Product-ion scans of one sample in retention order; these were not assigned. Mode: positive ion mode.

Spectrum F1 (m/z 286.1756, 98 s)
136.062 100
112.047 30
97.027 18
129.103 13
137.064 13
200.111 7
86.064 7
171.114 6
260.146 6
165.140 6
230.082 6
266.067 6
132.082 6
110.069 6
173.086 5
179.115 5
130.083 5
91.055 5
115.001 5
267.054 5
182.106 5
125.073 5
171.079 5
229.135 4
146.116 4
175.107 4

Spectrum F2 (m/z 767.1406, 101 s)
622.028 100
146.118 20
623.031 14
621.974 10
267.090 5
493.237 5
492.231 5
337.187 5
630.010 4
727.296 4
621.852 4

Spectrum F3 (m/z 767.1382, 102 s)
622.028 100
623.031 12
146.117 10
621.928 5
129.099 4
408.139 4
550.280 4
621.770 4
112.043 4
311.129 4
328.132 3
327.197 3
379.171 3

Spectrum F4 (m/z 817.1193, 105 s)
622.027 100
179.069 54
196.098 43
623.025 13
197.104 11
136.073 11
180.064 9
198.106 8
621.964 7
244.105 6
701.251 6
539.987 5
659.075 5
201.100 5
345.148 5

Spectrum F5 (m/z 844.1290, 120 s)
622.025 100
623.035 16
223.107 15
166.082 10
226.078 6
624.052 6
177.104 5
204.099 5
206.095 4
601.138 4
419.210 4
676.341 4
405.148 4
478.891 4

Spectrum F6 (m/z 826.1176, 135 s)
622.030 100
188.070 59
205.096 19
623.031 14
189.074 7
146.059 3
621.895 3
624.037 3
206.102 2
159.090 1

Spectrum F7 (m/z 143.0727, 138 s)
115.053 100
143.070 43
89.037 30
117.060 27
116.053 25
91.054 17
141.056 10
113.040 7
88.019 6
116.946 5
114.049 5
104.046 5
128.063 5

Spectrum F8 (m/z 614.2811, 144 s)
285.117 100
110.071 40
213.089 36
231.098 35
614.276 23
467.222 14
136.061 14
348.074 14
156.078 13
169.132 13
384.184 11
138.067 10
286.115 10
126.052 10
252.072 10
112.088 9
129.100 9
173.127 9
183.111 9
265.094 9
216.099 9
187.066 9
244.090 9
288.121 9
153.057 8
133.080 8
187.106 8
385.190 8

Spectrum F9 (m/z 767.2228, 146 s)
384.113 100
252.070 53
385.120 20
272.136 7
386.124 7
234.062 6
186.085 5
254.075 5
763.342 5
312.152 5
183.078 4
622.008 4
94.881 4
244.126 4
346.190 4
246.158 4
622.039 4
200.112 3
257.132 3
427.184 3
205.100 3
215.100 3
236.068 3
416.175 3
627.310 3
203.134 3
391.173 3
496.246 3

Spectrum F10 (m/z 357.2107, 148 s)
245.114 100
129.103 41
131.118 26
84.081 23
224.074 21
181.095 19
86.094 18
258.143 17
246.122 16
226.153 16
208.101 16
183.149 15
209.091 14
244.173 14
201.125 14
120.077 13
98.060 13
184.072 12
197.133 12
225.131 12
169.096 11
227.110 11
343.196 11
177.093 11
167.098 11
241.083 11
161.092 11
141.102 10

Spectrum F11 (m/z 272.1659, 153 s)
175.120 100
255.142 39
272.170 36
131.081 31
110.069 30
140.081 26
130.097 21
212.138 19
116.068 18
129.101 16
86.093 15
158.089 14
112.085 14
176.122 14
84.045 12
213.095 12
230.160 12
115.085 11
143.083 11
144.069 10
130.048 10
192.110 10
136.081 10
87.058 10
159.069 9
156.077 9
84.083 9
111.087 9

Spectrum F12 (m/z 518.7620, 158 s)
187.107 100
159.115 95
215.138 86
217.081 58
303.129 52
189.085 51
230.113 50
234.140 44
298.136 39
488.252 30
201.122 30
389.163 29
169.099 28
173.091 28
333.210 28
171.076 28
199.070 28
102.054 27
129.100 26
200.100 26
304.113 24
147.113 24
187.070 24
432.282 24
214.118 23
173.127 23
217.118 23
216.136 22

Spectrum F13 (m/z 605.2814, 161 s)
330.131 100
241.083 75
302.135 42
259.092 37
187.071 34
401.167 26
201.124 24
169.096 23
129.103 22
260.097 21
126.055 21
183.110 20
187.102 19
171.113 19
229.118 19
331.132 18
215.139 17
185.092 15
214.120 14
217.075 13
199.071 12
244.090 12
303.132 12
144.064 12
242.085 12
230.109 11
258.111 11
110.071 11

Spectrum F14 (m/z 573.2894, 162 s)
215.139 100
187.105 24
129.066 20
258.105 15
136.077 14
183.144 14
216.137 14
231.096 14
213.085 13
129.101 12
341.152 12
101.070 11
230.117 11
173.092 11
147.076 11
102.053 10
359.160 10
200.103 10
186.089 10
274.142 10
159.076 10
244.129 10
169.133 10
199.105 10
261.126 9
155.079 9
212.103 9
175.116 9

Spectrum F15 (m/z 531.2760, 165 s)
147.076 100
218.112 95
201.124 93
187.107 73
173.126 67
183.113 59
296.196 59
201.087 44
215.143 37
143.117 34
157.097 34
129.100 33
173.092 32
130.050 30
197.124 27
185.093 26
86.094 26
200.133 25
203.119 25
217.115 24
226.117 24
189.084 24
187.142 24
227.099 23
286.174 23
301.119 22
231.108 22
155.084 22

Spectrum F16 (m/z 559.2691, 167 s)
211.144 100
272.170 86
187.106 69
183.150 59
147.075 58
245.113 50
244.127 45
258.147 37
300.186 35
201.085 33
316.150 31
243.132 25
215.142 23
300.157 22
185.131 22
213.160 22
310.143 21
217.119 20
188.104 20
329.175 20
213.083 20
495.243 19
200.105 19
299.130 19
217.104 19
218.113 19
327.183 19
301.156 18

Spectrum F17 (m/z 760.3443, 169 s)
760.343 100
249.106 16
454.232 15
326.171 13
377.205 10
129.101 8
213.085 7
758.399 6
478.258 6
757.421 5
687.317 4
455.236 4
751.334 4
751.828 4
757.368 4
607.280 3
736.331 3
230.149 3
242.152 3
752.331 3
568.280 3
669.311 3
654.803 2
185.092 2
327.172 2
756.374 2
326.128 2
148.061 2

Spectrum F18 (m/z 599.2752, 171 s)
244.129 100
371.190 23
147.077 19
245.130 16
355.233 15
274.136 12
372.191 12
199.181 10
354.171 9
173.130 9
227.094 8
201.086 8
227.180 8
217.116 7
245.077 7
200.106 7
215.136 6
136.070 6
270.147 6
282.141 6
226.123 6
203.102 6
258.108 6
287.136 5
397.206 5
597.334 5
284.127 5
186.081 5

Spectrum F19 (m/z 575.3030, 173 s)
185.164 100
213.159 42
215.139 19
217.084 14
243.132 14
234.147 11
214.164 10
86.097 9
147.077 9
129.104 9
187.109 9
372.182 8
333.219 7
189.089 7
216.143 7
244.133 7
300.190 7
186.168 6
432.288 6
316.152 6
330.158 6
185.087 6
231.096 5
343.172 5
245.114 5
389.167 5
227.171 5
288.118 5

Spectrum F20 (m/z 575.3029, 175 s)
185.164 100
213.159 37
575.309 32
213.125 31
244.127 27
573.289 25
201.121 18
229.153 15
357.185 14
203.099 14
316.151 14
244.088 13
276.138 13
215.139 13
234.140 12
197.122 12
171.117 11
147.113 11
187.110 11
555.274 11
375.181 11
262.107 10
304.143 10
226.155 10
229.096 10
173.094 10
102.052 10
473.236 10

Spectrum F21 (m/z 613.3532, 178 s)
500.269 100
211.144 67
183.149 47
169.134 35
613.356 32
197.130 32
294.178 29
403.221 28
308.196 25
501.274 22
368.158 22
187.106 17
240.098 16
257.127 15
195.113 15
379.267 15
367.178 14
244.122 14
215.133 14
126.056 14
173.091 12
195.076 12
129.101 11
136.071 11
213.086 11
212.145 11
207.101 11
120.078 11

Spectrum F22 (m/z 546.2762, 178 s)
217.116 100
201.122 78
230.112 62
228.133 50
248.125 50
286.142 32
229.152 31
213.085 30
173.127 30
217.081 28
329.179 27
86.096 27
300.187 26
546.276 26
215.137 25
231.098 23
246.185 21
199.106 21
156.073 20
129.100 20
258.174 19
303.100 18
147.110 18
270.140 18
429.283 17
136.076 17
185.097 17
212.104 16

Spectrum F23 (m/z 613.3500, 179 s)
500.274 100
211.144 84
183.148 75
197.128 35
403.212 33
207.098 32
501.276 29
169.135 21
308.194 20
195.115 20
613.355 19
187.067 18
212.149 18
173.091 18
244.125 18
257.128 17
294.178 17
129.104 16
298.181 16
270.144 15
326.178 14
379.271 13
259.095 13
147.075 13
385.188 12
187.111 12
167.115 11
508.297 11

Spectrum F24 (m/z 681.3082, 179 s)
129.103 100
240.132 26
681.318 24
217.117 16
534.248 15
244.129 15
244.089 13
387.193 13
258.147 12
186.087 11
226.152 10
129.068 10
365.151 10
283.139 10
197.135 9
173.090 9
136.071 9
394.159 9
362.120 9
199.116 9
279.108 8
327.170 8
241.078 8
572.226 8
218.118 8
243.112 8
266.143 8
101.067 8

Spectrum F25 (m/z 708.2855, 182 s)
302.133 100
229.157 32
186.121 29
214.119 26
207.110 25
227.101 21
708.290 16
303.134 15
235.106 15
205.080 14
261.093 12
187.105 11
213.088 10
346.127 10
407.158 9
201.120 9
236.109 9
230.155 8
417.158 8
298.144 8
199.108 8
320.123 8
169.094 8
292.129 7
344.161 7
474.187 7
430.188 7
129.105 6

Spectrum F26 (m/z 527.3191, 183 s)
214.153 100
197.128 56
187.108 48
169.134 45
242.149 35
183.149 29
211.143 24
224.138 22
196.142 22
413.237 21
203.101 19
229.152 18
316.184 16
215.147 15
136.076 15
129.101 14
110.072 13
171.113 12
225.121 11
129.066 11
231.098 10
101.071 9
169.098 9
147.041 9
157.096 9
323.206 8
414.239 8
175.122 8

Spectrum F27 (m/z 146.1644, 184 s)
91.053 100
119.050 41
84.082 20
89.038 13
118.046 9
120.052 9
130.052 6
84.054 5

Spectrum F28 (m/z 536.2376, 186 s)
141.065 100
201.122 99
256.091 86
274.102 36
159.076 26
129.102 23
150.059 20
113.069 18
136.075 18
184.109 18
217.083 17
199.071 16
156.074 15
229.117 15
216.099 13
155.083 12
86.099 12
263.147 11
200.134 11
102.052 11
110.072 10
359.195 10
131.078 10
120.080 10
142.068 10
257.094 10
143.118 9
222.095 9

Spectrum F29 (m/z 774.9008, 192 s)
413.166 100
431.179 91
342.128 52
388.183 43
360.143 43
377.149 41
670.310 28
240.134 28
414.169 23
772.412 18
472.271 17
432.183 16
373.167 15
456.208 15
389.196 14
244.130 14
433.174 13
773.382 13
488.229 12
643.292 12
412.229 11
378.158 11
300.186 10
399.132 10
241.086 10
187.108 9
341.142 9
301.152 9

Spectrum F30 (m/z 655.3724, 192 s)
183.150 100
211.143 58
229.094 53
257.125 30
199.106 28
239.113 22
399.260 21
227.105 19
212.104 18
314.169 17
342.173 15
240.098 15
189.121 14
169.097 14
146.090 13
187.109 13
215.134 12
201.095 12
337.147 12
184.154 12
171.113 11
244.135 11
315.183 11
212.068 11
258.125 10
400.262 10
228.133 10
116.070 9

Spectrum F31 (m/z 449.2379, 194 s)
136.074 100
116.072 36
129.102 25
120.080 22
159.113 21
171.118 17
173.129 14
143.113 12
185.162 12
156.078 10
279.131 10
244.166 10
215.136 10
187.110 10
200.138 10
263.143 10
201.124 9
177.104 9
229.117 9
243.130 9
157.140 8
130.088 8
141.102 8
147.112 8
203.083 8
228.137 8
183.111 7
159.076 7

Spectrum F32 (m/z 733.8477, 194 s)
316.112 100
387.150 93
486.217 28
388.153 27
349.205 20
288.119 16
227.067 14
245.076 13
731.388 12
731.371 11
244.128 11
445.222 9
317.118 8
248.162 8
487.218 7
389.149 7
730.379 6
678.362 6
258.103 6
187.068 6
617.284 5
601.247 5
357.175 5
528.270 5
462.287 4
246.078 4
398.196 4
702.301 4

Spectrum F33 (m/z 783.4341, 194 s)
527.319 100
257.123 56
211.142 43
183.147 35
317.184 34
467.260 26
324.227 24
422.241 22
450.230 20
783.443 18
528.323 16
341.187 15
449.250 15
244.130 14
239.113 14
204.097 13
337.149 13
765.433 13
258.130 13
146.093 12
240.095 10
325.185 10
563.319 9
580.343 9
354.180 9
325.230 9
136.074 8
327.166 8

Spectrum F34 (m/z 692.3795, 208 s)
413.165 100
342.129 83
360.138 40
431.177 39
240.132 28
414.171 23
241.080 22
343.130 22
479.258 21
259.092 16
169.096 13
690.364 13
361.143 10
316.111 8
213.085 8
387.154 7
692.380 6
689.425 6
432.178 6
332.144 6
311.170 6
408.221 6
689.357 5
689.395 5
245.119 5
415.172 5
385.171 5
480.255 5

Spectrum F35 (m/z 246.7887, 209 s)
110.072 100
84.081 48
156.073 33
175.119 16
120.077 15
140.071 14
129.101 14
86.094 12
102.059 11
159.072 10
125.071 10
157.082 10
122.067 9
158.089 9
167.096 9
183.151 9
162.075 8
189.110 8
190.063 8
84.044 8
130.084 7
225.094 7
213.089 7
179.092 7
138.096 7
130.102 6
176.089 6
139.084 6

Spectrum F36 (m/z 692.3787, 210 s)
413.165 100
342.128 84
360.140 40
431.176 31
240.132 24
414.166 21
241.081 17
343.130 17
479.265 15
259.092 14
690.380 10
169.095 10
332.138 9
311.169 9
361.140 7
408.218 7
432.175 6
689.365 6
316.112 6
241.133 6
415.172 6
203.102 5
689.397 5
480.259 5
472.329 5
689.428 5
141.101 5
213.091 5

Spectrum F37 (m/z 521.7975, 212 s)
200.138 100
228.132 60
341.216 15
244.127 12
201.138 11
155.117 9
229.135 8
129.100 7
110.070 7
136.075 7
312.194 7
183.112 6
256.128 6
469.277 6
485.235 5
293.117 5
230.114 5
141.103 5
409.244 4
289.190 4
274.100 4
245.077 4
173.128 4
226.116 4
215.137 4
219.076 4
345.140 4
101.070 4

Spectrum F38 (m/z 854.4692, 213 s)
668.366 100
669.370 54
538.258 48
555.287 38
651.349 37
854.477 31
187.103 19
640.369 18
243.115 18
539.262 17
244.131 16
442.196 16
852.413 16
628.317 15
510.270 14
623.343 14
652.335 13
228.132 12
556.287 12
356.194 11
452.237 11
345.169 11
527.300 10
197.126 10
229.157 10
427.226 10
425.215 10
470.252 10

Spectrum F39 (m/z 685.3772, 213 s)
555.287 100
200.103 89
538.259 86
425.175 76
668.366 75
685.372 72
472.240 62
442.204 60
328.158 42
217.131 40
500.269 33
556.285 30
314.146 28
651.350 28
669.377 26
356.187 26
243.105 26
539.267 24
427.219 21
510.264 21
527.307 21
200.136 20
271.142 20
258.152 20
683.405 19
228.130 19
540.320 18
670.388 17

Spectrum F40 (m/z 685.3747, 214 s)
555.285 100
472.240 71
200.102 70
538.259 68
425.177 51
685.373 48
328.159 47
668.372 47
442.204 43
217.130 43
556.288 31
669.373 27
539.263 25
651.350 24
314.142 23
527.298 22
427.230 19
243.109 19
510.264 17
356.192 15
469.272 13
473.242 13
534.292 12
228.135 12
467.221 12
540.313 12
329.167 12
129.064 11

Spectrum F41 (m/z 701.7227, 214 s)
413.165 100
342.129 76
360.137 37
431.175 37
240.132 21
414.169 20
343.131 14
241.080 13
259.093 12
169.095 11
432.179 10
479.260 10
332.144 10
361.141 8
408.224 7
316.111 6
451.263 5
279.136 5
387.150 5
141.099 5
241.138 5
415.166 4
229.148 4
324.114 4
129.101 4
558.334 4
699.386 4
244.131 4

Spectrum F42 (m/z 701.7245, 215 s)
413.165 100
342.130 80
431.175 42
360.140 35
240.133 30
414.167 20
241.080 18
479.256 13
343.135 13
169.098 10
408.223 8
259.093 8
432.178 8
332.142 8
311.173 8
213.085 8
244.124 7
699.374 6
361.143 6
185.093 6
316.116 5
698.381 5
129.103 5
344.131 5
451.260 5
272.156 5
387.151 5
456.253 4

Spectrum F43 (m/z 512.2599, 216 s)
211.143 100
187.144 90
183.147 70
187.108 70
129.100 39
215.139 38
326.209 33
116.072 29
284.161 24
120.082 23
147.076 22
212.147 21
147.113 20
244.125 19
173.128 18
136.076 18
169.132 18
201.121 17
226.125 17
227.178 17
203.064 16
183.113 16
243.129 16
159.075 16
230.115 15
213.127 15
203.103 15
171.113 14

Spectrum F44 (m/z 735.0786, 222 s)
413.165 100
342.129 65
431.177 45
360.136 37
414.165 23
343.130 14
332.147 14
432.184 14
244.125 12
732.393 11
241.088 10
240.139 9
599.264 9
733.390 9
479.262 9
732.364 9
670.307 9
361.140 8
733.343 8
731.393 8
314.134 8
148.061 8
311.177 7
279.134 7
371.243 7
169.098 6
300.156 6
329.174 6

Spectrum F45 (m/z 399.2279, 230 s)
212.101 100
187.142 77
129.102 66
110.070 58
214.118 49
279.134 43
136.075 32
86.097 31
130.047 30
267.107 29
325.186 29
147.079 25
200.138 23
186.122 21
156.076 21
143.118 21
120.081 20
184.107 18
252.105 17
175.117 17
142.122 17
280.161 16
229.156 16
243.131 15
201.122 14
338.143 13
240.133 12
167.083 12

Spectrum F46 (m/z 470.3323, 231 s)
129.101 100
244.165 88
110.072 66
147.112 57
84.081 48
136.074 37
183.148 30
173.130 25
120.082 25
226.121 23
215.137 21
201.122 21
127.081 19
199.107 18
209.090 18
229.158 18
156.080 18
235.105 17
199.175 17
141.104 16
227.161 16
245.167 16
159.096 16
167.090 15
255.139 15
130.084 15
175.121 15
226.157 15

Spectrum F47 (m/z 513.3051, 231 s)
228.133 100
129.101 69
143.115 60
428.261 59
495.288 54
201.123 52
171.113 45
388.280 41
313.219 41
120.079 33
86.096 32
229.118 31
285.153 29
370.273 29
147.116 28
187.106 27
183.149 25
460.247 25
187.143 25
217.082 24
110.071 24
335.237 23
240.137 22
411.240 22
200.138 22
173.131 21
175.116 20
263.139 20

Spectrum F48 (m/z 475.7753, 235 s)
213.122 100
310.174 83
129.101 37
185.163 36
195.115 27
283.175 24
110.071 21
86.094 17
431.237 17
391.232 16
214.122 15
116.071 14
311.183 14
126.055 13
201.122 12
235.109 12
147.112 12
321.186 12
84.079 11
167.118 11
398.238 10
136.075 9
187.105 9
328.179 9
120.081 9
183.148 9
229.115 8
213.158 8

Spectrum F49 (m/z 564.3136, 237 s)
129.102 100
492.294 81
242.113 67
492.795 61
248.158 57
272.159 43
277.118 42
201.122 38
356.166 38
120.082 35
229.152 33
520.276 31
136.077 31
493.305 29
171.112 27
217.080 26
564.307 26
226.157 24
227.101 24
215.103 23
215.137 23
287.142 21
155.083 21
243.114 21
245.074 21
200.100 21
104.052 20
157.132 20

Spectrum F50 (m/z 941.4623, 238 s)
741.344 100
742.350 53
941.462 46
503.250 33
211.143 28
374.208 22
531.209 19
411.262 17
743.362 16
293.107 16
703.371 15
504.253 14
298.177 14
574.330 13
183.150 12
560.260 11
938.450 11
201.124 9
375.206 9
561.279 8
741.267 7
532.211 7
350.130 7
204.086 7
475.255 6
742.265 6
575.339 6
245.111 6

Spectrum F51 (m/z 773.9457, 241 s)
480.278 100
481.281 28
498.288 20
462.268 18
516.297 10
482.281 8
499.293 6
463.272 6
126.021 3
337.255 3
517.303 3
355.262 2
464.271 2
483.277 2
500.296 2
518.291 1

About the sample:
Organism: Mus musculus
Mass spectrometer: maXis
Preparation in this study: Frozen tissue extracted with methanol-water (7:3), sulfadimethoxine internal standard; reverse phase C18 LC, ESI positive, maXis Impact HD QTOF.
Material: duodenum
Extract: methanol-water (7:3)
Treatment: gavage of Glycocholic acid
Method: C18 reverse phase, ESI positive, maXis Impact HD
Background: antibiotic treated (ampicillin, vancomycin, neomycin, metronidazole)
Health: healthy
Data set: Antibiotic Mice All Tissue
Keywords: Antibiotics, Bile Acids, Mice tissue
